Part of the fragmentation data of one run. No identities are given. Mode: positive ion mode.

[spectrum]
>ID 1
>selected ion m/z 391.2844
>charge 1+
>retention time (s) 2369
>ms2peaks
148.9956 999
279.1082 962
113.1006 291
260.9977 242
166.9637 211
373.2461 59
278.2896 25
346.3322 20
233.1824 19
355.3419 14
331.2970 12
328.2183 12
85.0957 10

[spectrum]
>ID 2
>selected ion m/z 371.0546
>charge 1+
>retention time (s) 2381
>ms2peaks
329.0520 999
355.0977 714
259.2182 329
195.0383 272
353.1461 270
295.0301 124
241.1081 110
128.9906 106
147.0094 105
310.9785 104
325.3614 48
269.0739 33
326.3698 31
203.1276 29
352.3120 26
111.1240 25
237.1483 24
355.9825 23
161.0529 21
354.2014 20
312.9300 18
253.1646 17
287.0102 15
314.2856 13
196.0129 12

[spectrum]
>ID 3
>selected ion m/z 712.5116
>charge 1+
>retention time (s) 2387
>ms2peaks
694.6473 999
656.3993 858
361.3067 830
649.5739 433
576.5608 401
588.6130 259
450.3709 256
393.3406 243
245.2485 225
346.2505 214
571.5179 209
652.5885 201
376.3543 187
449.3629 175
154.9274 168
255.1606 164
614.8838 155
541.1296 155
394.3856 148
614.0378 147
211.1836 143
667.5773 131
631.5778 121
313.3501 119
526.5108 112
600.2700 106
618.4602 105
493.3359 105

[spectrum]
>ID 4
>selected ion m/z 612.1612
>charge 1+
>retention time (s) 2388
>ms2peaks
285.0096 999
149.0449 829
357.0677 782
287.0066 774
221.0843 702
299.0618 459
355.0686 446
286.0102 403
402.9820 332
281.0514 315
301.0589 294
223.0806 290
356.0704 285
239.0947 282
283.0489 225
420.9943 198
266.9992 180
222.0846 177
346.9753 151
282.0503 132
151.0412 125
420.0022 120
344.9755 119
167.0553 106
240.0979 100
400.9838 96
268.9979 95
225.0407 89

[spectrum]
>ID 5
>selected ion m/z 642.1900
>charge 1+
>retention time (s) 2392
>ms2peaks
593.0660 999
371.0824 635
355.0558 487
445.1127 403
596.9963 338
607.1646 258
281.0310 238
297.1612 213
299.0869 196
223.0164 178
283.0178 165
298.1396 98
624.4402 86
577.1534 80
357.1805 77
301.0916 75
355.9010 68
282.0669 64
597.6637 59
429.2169 52
593.8459 50
561.4730 40
300.0287 31
582.4443 31
519.3893 29
375.0757 27
373.0967 26
595.9555 25

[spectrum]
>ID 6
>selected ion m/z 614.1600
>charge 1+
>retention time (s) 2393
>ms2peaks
596.9188 999
299.0324 234
297.1243 222
357.1770 128
597.6087 123
283.1086 99
281.0352 99
298.2057 83
358.1683 73
373.1350 70
375.0976 59
355.1893 58
282.1591 56
595.3418 52
301.0803 48
533.4789 39
372.1023 32
550.5598 30
581.3594 27
556.3689 24
551.4546 24
313.2427 23
569.5773 21
526.4509 20
487.3063 20
580.7375 18
255.2887 17
371.0756 17

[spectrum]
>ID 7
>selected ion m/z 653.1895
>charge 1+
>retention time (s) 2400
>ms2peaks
635.4562 999
590.5081 626
341.3454 532
595.4570 488
447.1829 471
577.2474 409
597.3569 376
342.3048 341
468.4715 313
608.4768 305
572.4990 280
636.4729 276
637.1546 230
579.0413 200
415.0246 186
592.5941 184
541.2223 184
634.5299 182
488.6644 178
607.5265 178
367.2455 173
490.3139 165
465.4167 163
421.4818 162
563.2093 160
644.0135 151
391.2445 143
387.4281 142

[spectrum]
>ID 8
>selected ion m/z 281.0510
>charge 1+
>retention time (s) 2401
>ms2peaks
263.1304 999
221.1319 356
245.2185 156
207.0956 101
235.2072 74
203.1183 61
205.9283 53
253.2136 50
123.0832 50
105.0175 48
193.1138 48
263.9920 47
239.1681 43
113.1371 42
153.1701 38
217.1874 32
265.1066 31
95.1337 30
219.1487 29
237.1854 28
235.9760 27
109.1499 27
211.1444 26
225.1543 26
165.1178 26
167.1617 25
181.2237 24
121.8481 21

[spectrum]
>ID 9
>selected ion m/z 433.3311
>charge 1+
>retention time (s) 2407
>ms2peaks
275.0744 999
289.0950 915
141.0719 526
127.0703 407
85.0980 234
148.9588 144
307.1597 129
293.1589 116
99.1024 116
320.9443 47
322.9875 26
287.8700 16
415.4272 15
289.8828 14
275.8255 12
261.1946 12

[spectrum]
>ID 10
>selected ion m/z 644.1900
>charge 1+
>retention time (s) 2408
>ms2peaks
595.1230 999
599.2950 500
626.4512 495
282.9974 478
357.1362 293
298.9961 284
373.1588 270
371.0738 268
625.5487 219
300.0106 214
282.0538 203
447.1852 186
609.2307 183
581.2368 173
598.5697 162
297.0388 161
301.0579 160
298.1145 152
545.3030 151
356.2519 140
280.9811 126
372.1611 125
285.0786 123
584.5390 121
283.9977 120
563.4590 112
627.3959 111
359.1056 105

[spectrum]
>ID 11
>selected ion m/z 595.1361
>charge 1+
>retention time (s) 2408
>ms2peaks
184.0732 999
104.1070 425
185.0772 100
576.4329 53
577.4373 52
195.0340 51
433.7723 35
560.4943 32
511.4442 29

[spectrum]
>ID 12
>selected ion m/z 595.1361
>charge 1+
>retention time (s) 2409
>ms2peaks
576.4752 999
577.4478 643
183.9743 211
549.5241 155
550.5509 112
578.2960 110
280.9744 78
536.6273 77
297.0995 76
537.3639 75
355.0685 74
535.3714 72
521.4368 66
195.0756 60
449.3168 59
519.3865 58
184.9411 49
356.0894 44
532.4631 43
488.1255 42
558.8881 42
464.3061 38
579.3517 38
551.4642 37
586.9252 32
563.3110 31
552.6166 31
497.4670 30

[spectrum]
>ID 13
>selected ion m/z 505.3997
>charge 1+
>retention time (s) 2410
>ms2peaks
487.4001 999
488.9632 869
460.2676 570
283.1852 484
417.0335 370
282.0800 290
445.3595 279
442.4452 247
281.0714 222
429.0792 160
469.4050 146
446.2964 145
401.4351 139
463.3126 124
379.3401 110
489.8933 105
426.3391 98
459.3516 92
431.4091 82
417.7650 76
415.2101 74
449.2274 74
224.1290 72
311.1847 70
454.3721 70
471.3338 69
123.0630 68
309.3273 67

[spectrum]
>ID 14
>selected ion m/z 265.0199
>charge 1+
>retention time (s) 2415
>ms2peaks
247.1683 999
127.0677 114
205.1139 112
223.1604 93
237.2115 90
229.2206 78
137.0913 75
207.1935 75
219.2743 74
203.1997 64
177.1668 56
179.0795 54
151.1410 46
221.1200 44
125.1186 43
123.0008 40
163.1448 40
165.1945 34
181.1927 32
224.0631 31
153.1574 31
190.9959 24
149.0370 24
95.0719 22
189.0657 22
233.2379 20
85.0732 20
97.0983 20

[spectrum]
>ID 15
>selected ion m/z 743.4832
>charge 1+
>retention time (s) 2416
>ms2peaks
194.9263 999
571.4771 993
549.5077 755
589.5110 78
725.4904 54
487.3562 48
645.5240 27
507.2900 26
176.9762 18
489.3232 17
550.3705 16
602.6370 14
572.7346 14
413.2629 13

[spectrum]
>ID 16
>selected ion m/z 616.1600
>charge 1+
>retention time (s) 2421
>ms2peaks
599.2829 999
598.6499 605
299.0742 236
301.1187 203
597.3287 155
283.0898 145
357.1736 137
282.1077 108
281.0557 89
285.1689 89
558.4415 82
284.2284 69
553.5580 63
297.2302 63
571.4915 55
298.1582 53
300.1333 51
359.1811 51
556.6317 51
607.2595 50
377.1097 50
337.3575 41
535.5448 38
376.1656 34
302.8472 32
580.2418 30
369.3423 29
373.1620 29

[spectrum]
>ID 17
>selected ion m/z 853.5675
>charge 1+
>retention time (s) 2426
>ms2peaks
835.7024 999
668.6083 837
793.4816 501
699.5052 420
795.6533 412
767.3199 352
794.6561 324
525.1572 320
541.1074 310
654.5358 309
768.5543 279
821.6110 274
681.6573 259
387.1516 256
777.5184 251
817.7252 231
766.5090 224
287.0549 210
580.5463 209
623.5188 208
583.2963 172
579.6656 160
600.5762 159
836.6443 155
755.6327 152
593.6600 150
698.6642 149
712.8734 146

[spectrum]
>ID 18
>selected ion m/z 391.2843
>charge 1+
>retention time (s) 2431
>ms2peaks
148.9191 999
279.0957 997
113.0810 371
261.0216 237
166.9385 221
71.0880 126
373.3009 89
260.0023 19
333.3741 18
293.1416 18
346.3126 18
279.9396 18
331.2197 14
233.2096 14
232.1031 11
328.2324 11
237.1574 11
289.0910 10

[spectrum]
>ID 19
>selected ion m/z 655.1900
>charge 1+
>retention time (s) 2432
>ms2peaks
637.4050 999
638.2953 509
341.3122 448
599.2240 414
595.3982 386
574.4094 385
283.2567 352
597.4596 290
195.0714 265
299.2189 262
610.6107 260
371.3060 255
581.4174 249
269.2272 246
578.3466 228
592.6530 212
489.9775 209
215.2120 205
529.3273 198
619.7656 195
353.3267 184
564.2621 180
185.2185 178
543.2257 178
483.5210 175
369.3393 174
145.0582 171
527.3604 164

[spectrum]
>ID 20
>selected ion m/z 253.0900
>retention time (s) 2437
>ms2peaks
235.1329 999
210.9806 776
195.0529 663
193.1044 178
217.1190 104
207.1992 104
197.1257 73
153.0819 70
168.9731 65
175.0577 54
177.0703 51
179.0922 46
141.1296 46
196.1529 46
165.1397 44
210.1418 43
189.1648 42
151.1700 41
127.1059 37
236.1178 33
147.0797 33
225.1630 28
135.1611 28
137.1057 27
123.0555 26
161.1828 23
100.0918 20
133.0858 20

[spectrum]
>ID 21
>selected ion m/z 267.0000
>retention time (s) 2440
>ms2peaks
249.2618 999
211.1271 225
231.2013 174
169.0734 140
225.1446 115
209.1156 82
123.0973 77
248.2059 66
221.1699 62
155.0215 61
239.2231 52
207.1555 51
193.1440 44
223.0369 39
141.1716 35
156.0950 32
210.1778 32
179.1961 30
150.9256 29
250.1206 29
165.1924 26
153.1321 25
185.0494 24
109.0279 24
99.1128 22
203.1978 22
251.0602 19
128.9731 16

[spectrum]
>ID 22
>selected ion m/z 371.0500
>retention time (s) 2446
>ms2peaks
328.9524 999
355.0688 507
259.1234 319
352.9799 249
194.9893 229
146.9870 107
241.0733 98
294.9885 97
311.0004 89
128.9379 78
325.2796 36
326.2420 33
269.0345 27
287.0177 25
313.0429 22
354.0449 21
314.1000 20
253.0608 19
310.2954 17
329.9547 17
203.0021 16
283.2502 14
161.0297 14
237.1444 12
362.1730 11
267.0581 11
111.0597 10

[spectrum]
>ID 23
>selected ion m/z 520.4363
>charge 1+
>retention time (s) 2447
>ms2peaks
475.2991 999
502.3375 815
503.3497 718
504.1959 529
457.3362 333
430.2345 270
390.2938 208
460.2337 170
123.0737 126
281.2199 116
429.2181 112
444.2658 112
505.2622 112
485.3474 99
414.3323 98
194.8287 90
439.3208 88
282.1169 82
179.0525 81
299.1290 79
476.3295 78
446.7872 76
397.3797 70
456.6535 68
461.7637 66
207.1229 65
365.4121 64
356.1889 64

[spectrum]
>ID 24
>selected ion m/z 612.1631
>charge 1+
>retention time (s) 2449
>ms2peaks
355.0699 999
299.0619 820
281.0514 712
223.0638 487
225.0431 150
285.0116 106
357.0667 86
297.0817 81
356.0723 53
287.0075 37
599.4727 36
429.4750 35
103.0960 29
502.2847 29
257.8650 29
255.2484 29
100.9392 29
254.8687 27
226.9385 25
182.1530 25
129.9334 25
169.8808 24

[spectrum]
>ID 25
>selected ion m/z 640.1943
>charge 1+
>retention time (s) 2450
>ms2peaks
297.0232 999
280.9987 905
595.3380 666
594.6664 470
299.0676 402
355.1240 389
622.3425 166
373.0429 136
371.0912 113
577.5629 69
535.1932 48
312.1783 46
559.5867 37
576.6082 31
621.5360 30
563.6626 29
583.5380 25
455.3938 23
513.4111 22
324.2899 22
475.3995 22
165.1716 21
304.8520 20
375.7898 20
582.3399 19
377.3813 19
497.5215 18
561.3539 18

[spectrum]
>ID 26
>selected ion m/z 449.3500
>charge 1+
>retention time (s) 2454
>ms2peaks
309.1401 999
141.0778 830
308.2113 679
291.0866 633
142.0777 605
290.1201 495
431.3351 294
289.0803 254
307.1916 212
313.1864 184
143.0871 139
449.3518 115
404.2055 98
100.0821 82
433.2155 72
432.2228 58
83.0931 58
393.1750 57
167.0279 53
149.9998 51
149.0904 51
167.9860 45
389.3469 45
403.4059 43
407.6551 24
314.2280 23
277.2495 22
168.9753 21

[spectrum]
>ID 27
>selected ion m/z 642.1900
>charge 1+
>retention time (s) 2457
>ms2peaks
597.2338 999
297.0329 712
593.2214 644
298.9965 607
355.1336 558
596.5040 544
281.0965 445
283.0217 432
194.9416 431
371.1355 410
624.4691 331
579.3126 308
625.4806 282
282.0797 233
357.1653 183
301.1209 180
578.4828 174
445.1222 171
607.5477 168
298.0115 159
251.2146 149
561.6885 141
196.1396 107
511.3924 105
222.9449 102
525.4304 100
378.3151 100
459.1349 96

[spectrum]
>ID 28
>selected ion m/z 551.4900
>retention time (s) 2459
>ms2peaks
238.1649 999
239.1838 949
237.1659 912
240.1891 624
220.1167 273
533.4114 247
241.2151 225
219.1345 220
123.0758 183
294.2733 157
135.0613 153
477.5037 135
137.0464 117
221.1165 114
293.3145 108
313.2484 107
476.4875 99
534.2775 97
314.2249 97
136.0823 96
138.0297 95
495.4469 93
124.0961 86
151.0268 86
150.0599 85
121.0752 80
295.3150 78
149.1342 72

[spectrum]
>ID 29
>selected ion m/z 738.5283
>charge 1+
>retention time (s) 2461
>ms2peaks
375.2896 999
720.5477 718
597.5758 357
675.6207 316
693.5516 283
657.6504 272
615.5841 215
566.5895 209
680.6384 190
301.1085 185
341.3898 163
245.2170 149
721.5082 145
437.3897 112
516.3917 110
702.6571 109
440.4514 109
490.3993 108
681.4335 106
521.4729 100
405.3235 95
598.3877 91
612.5172 89
302.3586 80
678.5426 80
557.5575 79
639.6123 78
378.3140 77

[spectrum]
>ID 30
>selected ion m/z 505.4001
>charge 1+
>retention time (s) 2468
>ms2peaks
487.4455 999
460.2906 804
283.0585 371
416.9688 318
489.4803 255
427.3878 251
442.3670 231
488.2882 215
447.3999 213
357.4113 178
460.8997 159
303.2005 157
251.1891 150
280.9761 137
282.0334 113
445.5277 104
374.2784 100
305.2230 96
252.2106 96
220.1426 89
211.2023 89
416.0936 86
109.1179 85
421.3584 80
431.0957 79
331.9580 76
127.0060 75
339.1919 70

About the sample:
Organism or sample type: Mus musculus
Mass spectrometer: LTQ Orbitrap Velos
This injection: material: lung; method: lipidomics LC-MS/MS positive mode, LTQ Orbitrap Velos; time: 1 days
Project: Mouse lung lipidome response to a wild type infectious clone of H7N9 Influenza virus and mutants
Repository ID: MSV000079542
